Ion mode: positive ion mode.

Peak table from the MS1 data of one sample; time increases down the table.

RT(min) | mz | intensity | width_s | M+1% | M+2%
5.39 | 186.955 | 4.6e1 | 12 | - | -
5.39 | 141.959 | 5.1e1 | 5 | - | -
5.39 | 111.983 | 2.6e1 | 6 | - | -
5.39 | 835.251 | 2.4e1 | 3 | - | -
5.39 | 185.111 | 1.9e1 | 5 | - | -
5.41 | 449.104 | 1.9e1 | 3 | - | -
5.41 | 114.973 | 1.3e1 | 8 | - | -
5.42 | 115.966 | 2.0e1 | 16 | - | -
5.42 | 156.968 | 2.0e1 | 7 | - | -
5.42 | 169.977 | 2.0e1 | 24 | - | -
5.43 | 145.925 | 1.6e1 | 7 | - | -
5.45 | 186.958 | 5.1e1 | 7 | - | -
5.45 | 110.019 | 2.0e1 | 14 | - | -
5.45 | 159.061 | 1.3e1 | 4 | - | -
5.46 | 141.957 | 5.3e1 | 14 | - | -
5.46 | 660.190 | 2.1e1 | 4 | - | -
5.47 | 491.115 | 2.2e1 | 5 | - | -
5.49 | 283.146 | 1.9e1 | 5 | - | -
5.50 | 744.207 | 7.1e1 | 2 | - | -
5.50 | 111.978 | 2.1e1 | 3 | - | -
5.50 | 771.221 | 2.6e1 | 5 | - | -
5.50 | 145.928 | 1.6e1 | 5 | - | -
5.51 | 845.196 | 1.6e1 | 4 | - | -
5.51 | 139.984 | 1.2e1 | 3 | - | -
5.52 | 331.080 | 6.0e1 | 3 | - | -
5.52 | 771.203 | 3.7e1 | 3 | - | -
5.52 | 514.139 | 2.4e1 | 6 | - | -
5.52 | 736.206 | 2.3e1 | 5 | - | -
5.53 | 714.199 | 2.5e1 | 3 | - | -
5.53 | 790.122 | 2.0e1 | 3 | - | -
5.54 | 396.077 | 1.5e1 | 4 | - | -
5.55 | 711.187 | 3.5e1 | 3 | - | -
5.56 | 111.986 | 2.2e1 | 5 | - | -
5.56 | 557.166 | 4.4e1 | 4 | - | -
5.56 | 715.184 | 3.1e1 | 4 | - | -
5.56 | 592.190 | 2.7e1 | 3 | - | -
5.56 | 154.989 | 2.1e1 | 3 | - | -
5.57 | 595.284 | 2.3e1 | 4 | - | -
5.59 | 112.957 | 1.6e1 | 5 | - | -
5.62 | 154.982 | 1.5e1 | 6 | - | -
5.63 | 114.971 | 1.8e1 | 20 | - | -
5.63 | 156.968 | 1.7e1 | 9 | - | -
5.64 | 186.958 | 4.8e1 | 4 | - | -
5.64 | 100.508 | 1.7e1 | 12 | - | -
5.65 | 141.962 | 4.1e1 | 5 | - | -
5.66 | 599.309 | 6.2e1 | 4 | - | -
5.67 | 111.982 | 2.3e1 | 7 | - | -
5.67 | 141.957 | 5.1e1 | 5 | - | -
5.67 | 419.152 | 1.7e1 | 5 | - | -
5.67 | 139.988 | 1.2e1 | 6 | - | -
5.68 | 437.158 | 2.3e1 | 3 | - | -
5.69 | 405.118 | 2.6e1 | 4 | - | -
5.70 | 112.015 | 3.3e1 | 20 | - | -
5.72 | 154.993 | 1.4e1 | 12 | - | -
5.72 | 773.251 | 3.0e1 | 5 | - | -
5.72 | 110.017 | 2.2e1 | 10 | - | -
5.73 | 772.216 | 2.8e1 | 6 | - | -
5.74 | 423.177 | 1.4e1 | 3 | - | -
5.76 | 112.012 | 3.0e1 | 6 | - | -
5.78 | 115.967 | 1.9e1 | 5 | - | -
5.78 | 331.081 | 5.5e1 | 3 | - | -
5.78 | 186.956 | 4.8e1 | 15 | - | -
5.79 | 271.191 | 1.9e1 | 3 | - | -
5.80 | 112.016 | 2.5e1 | 6 | - | -
5.81 | 613.319 | 1.3e1 | 3 | - | -
5.82 | 219.102 | 2.0e1 | 5 | - | -
5.83 | 759.214 | 3.9e1 | 4 | - | -
5.83 | 468.238 | 2.9e1 | 3 | - | -
5.83 | 754.247 | 2.7e1 | 4 | - | -
5.83 | 831.169 | 1.9e1 | 3 | - | -
5.83 | 159.966 | 1.4e1 | 10 | - | -
5.84 | 559.183 | 1.8e1 | 5 | - | -
5.85 | 141.961 | 6.3e1 | 4 | - | -
5.85 | 111.985 | 1.8e1 | 3 | - | -
5.86 | 227.026 | 2.6e1 | 3 | - | -
5.89 | 110.018 | 2.1e1 | 5 | - | -
5.89 | 139.992 | 1.3e1 | 8 | - | -
5.89 | 329.985 | 4.9e1 | 2 | - | -
5.90 | 139.036 | 5.5e1 | 4 | - | -
5.90 | 100.508 | 1.9e1 | 23 | - | -
5.91 | 237.951 | 4.9e1 | 4 | - | -
5.91 | 121.028 | 2.6e1 | 4 | - | -
5.92 | 689.208 | 2.9e1 | 3 | - | -
5.93 | 340.132 | 1.8e1 | 4 | - | -
5.94 | 311.129 | 1.7e1 | 5 | - | -
5.94 | 1463.628 | 2.0e1 | 4 | - | -
5.94 | 112.961 | 1.4e1 | 5 | - | -
5.95 | 117.934 | 1.3e1 | 4 | - | -
5.95 | 143.959 | 1.2e1 | 6 | - | -
5.97 | 158.002 | 1.5e1 | 4 | - | -
5.98 | 687.189 | 3.6e1 | 3 | - | -
5.98 | 745.196 | 2.2e1 | 4 | - | -
5.98 | 156.972 | 1.5e1 | 3 | - | -
5.99 | 141.960 | 5.4e1 | 14 | - | -
6.02 | 112.016 | 3.4e1 | 10 | - | -
6.02 | 631.166 | 2.7e1 | 4 | - | -
6.05 | 169.975 | 2.3e1 | 4 | - | -
6.05 | 700.186 | 2.2e1 | 3 | - | -
6.05 | 353.085 | 2.2e1 | 5 | - | -
6.05 | 143.961 | 1.4e1 | 6 | - | -
6.05 | 186.958 | 5.5e1 | 11 | - | -
6.05 | 110.018 | 2.0e1 | 6 | - | -
6.08 | 186.955 | 5.3e1 | 11 | - | -
6.08 | 660.195 | 2.4e1 | 6 | - | -
6.08 | 171.992 | 2.1e1 | 8 | - | -
6.09 | 671.197 | 2.8e1 | 7 | - | -
6.10 | 112.959 | 1.7e1 | 3 | - | -
6.11 | 115.966 | 2.5e1 | 7 | - | -
6.13 | 691.199 | 1.9e1 | 5 | - | -
6.13 | 145.937 | 1.7e1 | 6 | - | -
6.15 | 114.968 | 1.7e1 | 11 | - | -
6.16 | 169.980 | 2.0e1 | 5 | - | -
6.17 | 141.957 | 5.7e1 | 8 | - | -
6.17 | 111.984 | 2.5e1 | 10 | - | -
6.21 | 112.015 | 3.2e1 | 7 | - | -
6.21 | 115.963 | 2.1e1 | 11 | - | -
6.21 | 169.977 | 1.8e1 | 4 | - | -
6.21 | 442.266 | 1.5e1 | 3 | - | -
6.21 | 112.960 | 2.1e1 | 3 | - | -
6.22 | 557.165 | 5.5e1 | 6 | - | -
6.22 | 241.883 | 1.7e1 | 5 | - | -
6.27 | 690.207 | 2.7e1 | 3 | - | -
6.28 | 111.980 | 2.3e1 | 4 | - | -
6.28 | 145.932 | 1.9e1 | 10 | - | -
6.28 | 169.982 | 1.6e1 | 3 | - | -
6.30 | 509.140 | 2.6e1 | 4 | - | -
6.31 | 128.950 | 6.9e1 | 6 | - | -
6.31 | 714.283 | 2.5e1 | 3 | - | -
6.31 | 197.150 | 1.8e1 | 6 | - | -
6.31 | 613.158 | 1.8e1 | 4 | - | -
6.32 | 481.316 | 5.1e1 | 5 | - | -
6.32 | 301.252 | 3.9e1 | 3 | - | -
6.32 | 161.134 | 2.2e1 | 4 | - | -
6.32 | 283.240 | 1.6e1 | 4 | - | -
6.33 | 186.957 | 5.6e1 | 5 | - | -
6.34 | 110.017 | 2.3e1 | 17 | - | -
6.35 | 159.969 | 1.7e1 | 7 | - | -
6.35 | 156.965 | 1.7e1 | 5 | - | -
6.36 | 303.881 | 1.3e1 | 3 | - | -
6.38 | 111.982 | 2.3e1 | 5 | - | -
6.38 | 479.133 | 1.7e1 | 4 | - | -
6.39 | 1579.458 | 3.8e1 | 3 | - | -
6.39 | 281.226 | 2.5e1 | 4 | - | -
6.40 | 810.272 | 4.8e1 | 4 | - | -
6.40 | 177.055 | 3.6e1 | 5 | - | -
6.40 | 255.209 | 3.2e1 | 5 | - | -
6.40 | 811.287 | 2.7e1 | 5 | - | -
6.40 | 548.295 | 2.3e1 | 3 | - | -
6.40 | 818.200 | 1.7e1 | 4 | - | -
6.40 | 112.958 | 1.4e1 | 3 | - | -
6.40 | 656.092 | 1.3e1 | 4 | - | -
6.41 | 600.348 | 2.2e1 | 5 | - | -
6.42 | 143.958 | 1.3e1 | 8 | - | -
6.43 | 556.158 | 3.5e1 | 2 | - | -
6.44 | 186.954 | 5.6e1 | 5 | - | -
6.44 | 115.964 | 2.5e1 | 8 | - | -
6.47 | 419.100 | 4.7e1 | 4 | - | -
6.48 | 729.204 | 3.3e1 | 3 | - | -
6.48 | 139.986 | 1.7e1 | 4 | - | -
6.49 | 169.973 | 1.7e1 | 4 | - | -
6.49 | 111.983 | 3.1e1 | 24 | - | -
6.49 | 154.990 | 1.7e1 | 6 | - | -
6.50 | 141.959 | 5.5e1 | 11 | - | -
6.52 | 186.959 | 5.1e1 | 5 | - | -
6.52 | 139.988 | 1.4e1 | 9 | - | -
6.53 | 110.016 | 2.3e1 | 13 | - | -
6.54 | 112.016 | 4.5e1 | 18 | - | -
6.54 | 115.961 | 2.6e1 | 11 | - | -
6.56 | 100.508 | 2.3e1 | 17 | - | -
6.58 | 186.954 | 6.1e1 | 11 | - | -
6.58 | 141.957 | 5.2e1 | 11 | - | -
6.59 | 169.975 | 1.8e1 | 3 | - | -
6.60 | 764.396 | 1.8e1 | 4 | - | -
6.62 | 301.254 | 1.6e1 | 7 | - | -
6.62 | 114.969 | 1.4e1 | 11 | - | -
6.63 | 549.303 | 3.6e1 | 6 | - | -
6.65 | 171.994 | 1.8e1 | 2 | - | -
6.66 | 128.952 | 7.4e1 | 62 | - | -
6.67 | 112.959 | 2.2e1 | 9 | - | -
6.71 | 159.963 | 1.7e1 | 8 | - | -
6.71 | 186.957 | 6.2e1 | 13 | - | -
6.74 | 169.980 | 1.9e1 | 3 | - | -
6.74 | 803.238 | 1.3e1 | 3 | - | -
6.75 | 145.933 | 1.9e1 | 6 | - | -
6.76 | 114.974 | 1.7e1 | 4 | - | -
6.76 | 110.017 | 2.6e1 | 6 | - | -
6.78 | 112.956 | 2.1e1 | 3 | - | -
6.78 | 117.935 | 1.2e1 | 4 | - | -
6.82 | 169.978 | 2.4e1 | 5 | - | -
6.83 | 114.971 | 1.9e1 | 6 | - | -
6.84 | 159.965 | 2.0e1 | 8 | - | -
6.85 | 115.963 | 2.2e1 | 6 | - | -
6.86 | 100.507 | 2.5e1 | 11 | - | -
6.86 | 171.992 | 2.0e1 | 3 | - | -
6.86 | 154.994 | 1.9e1 | 3 | - | -
6.87 | 241.882 | 1.6e1 | 3 | - | -
6.88 | 110.016 | 2.3e1 | 4 | - | -
6.88 | 143.959 | 1.8e1 | 8 | - | -
6.90 | 156.971 | 1.7e1 | 5 | - | -
6.90 | 139.989 | 1.6e1 | 3 | - | -
